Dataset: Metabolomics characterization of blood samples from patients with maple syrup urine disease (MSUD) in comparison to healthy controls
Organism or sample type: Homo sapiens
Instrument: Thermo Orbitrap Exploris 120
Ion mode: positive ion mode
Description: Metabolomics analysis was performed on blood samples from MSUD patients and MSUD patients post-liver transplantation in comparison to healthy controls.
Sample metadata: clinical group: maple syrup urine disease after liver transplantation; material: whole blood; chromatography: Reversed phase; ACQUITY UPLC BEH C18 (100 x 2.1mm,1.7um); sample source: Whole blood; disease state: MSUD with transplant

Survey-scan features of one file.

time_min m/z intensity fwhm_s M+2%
3.60 804.5524 1.4e6 5 -
3.60 217.1046 7.6e5 5 -
3.60 69.0447 7.4e5 7 -
3.60 230.1401 3.2e5 1 -
3.60 195.1227 2.6e5 4 -
3.60 173.0784 2.5e5 5 -
3.60 849.5424 1.6e5 10 -
3.60 807.0691 1.5e5 5 -
3.60 794.5317 3.3e5 3 -
3.60 125.0711 2.3e5 2 -
3.60 822.5633 1.7e5 3 -
3.60 94.0653 1.5e5 1 -
3.60 820.5475 1.3e5 2 -
3.61 166.0975 5.0e5 3 -
3.61 241.2035 1.7e5 1 -
3.61 689.5597 1.6e6 1 -
3.61 772.5490 1.5e6 1 -
3.61 740.5231 1.5e6 1 -
3.61 756.5542 1.3e6 1 -
3.61 766.5401 1.2e6 1 -
3.61 742.5394 1.1e6 1 -
3.61 118.0864 1.1e6 2 -
3.61 716.5233 1.1e6 1 -
3.61 718.5393 1.0e6 1 -
3.61 764.5246 9.9e5 1 39
3.61 774.5283 9.4e5 1 -
3.61 800.5443 9.3e5 1 -
3.61 744.5552 9.3e5 1 -
3.61 724.5280 9.3e5 1 -
3.61 748.5117 8.7e5 1 -
3.61 768.5548 7.9e5 1 -
3.61 752.5599 7.7e5 1 -
3.61 756.5190 6.0e5 1 -
3.61 622.4446 5.8e5 2 -
3.61 87.8405 5.3e5 1 -
3.61 738.5065 5.3e5 1 -
3.61 673.5279 5.2e5 1 -
3.61 732.5199 4.2e5 1 -
3.61 86.9527 4.1e5 2 -
3.61 772.5848 4.0e5 2 -
